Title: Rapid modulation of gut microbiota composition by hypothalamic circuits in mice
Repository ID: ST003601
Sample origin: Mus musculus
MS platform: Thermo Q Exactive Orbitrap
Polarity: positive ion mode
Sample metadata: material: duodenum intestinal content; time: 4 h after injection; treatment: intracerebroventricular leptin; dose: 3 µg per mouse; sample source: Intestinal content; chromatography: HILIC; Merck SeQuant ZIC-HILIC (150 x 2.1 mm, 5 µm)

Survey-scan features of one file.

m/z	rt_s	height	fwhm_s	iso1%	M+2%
71.0371	559	2.9e5	10	-	-
338.0498	559	2.6e5	13	-	-
371.2285	559	2.3e5	26	-	-
129.1022	559	1.8e5	48	-	-
444.2813	559	1.3e5	29	-	-
172.9563	559	8.8e4	29	-	-
421.2109	559	8.7e4	39	-	-
120.0871	559	7.5e4	13	-	-
195.0877	559	7.3e4	16	-	-
359.1031	559	6.7e4	16	-	-
110.0545	559	6.2e4	19	-	-
153.1021	559	4.5e4	19	-	-
318.2020	562	1.7e6	13	-	-
281.1492	562	3.7e5	13	-	-
403.1972	562	3.0e5	16	-	-
363.1691	562	2.4e5	10	-	-
717.3351	562	1.8e5	19	-	-
297.1442	562	1.4e5	29	-	-
81.0473	562	1.4e5	23	-	-
123.0303	562	7.7e4	32	-	-
174.1276	562	6.9e4	29	-	-
92.0368	562	6.2e4	39	-	-
167.0485	565	1.1e6	10	-	-
202.1185	565	1.0e6	29	-	-
72.0808	565	5.2e5	26	-	-
217.1546	565	4.9e5	10	-	-
344.1635	565	1.8e5	13	-	-
211.0746	565	1.6e5	13	-	-
132.0769	565	9.4e4	42	-	-
100.0757	568	1.9e6	74	-	-
477.2818	568	1.4e6	13	24	-
114.0914	568	1.3e6	32	8	-
357.2128	568	6.6e5	39	15	-
148.0966	568	5.7e5	10	-	-
446.2604	568	5.5e5	23	-	-
461.2600	568	5.0e5	16	-	-
371.2649	568	4.6e5	29	-	-
260.1238	568	3.8e5	16	-	-
111.0554	568	3.6e5	61	-	-
88.0392	568	2.9e5	77	-	-
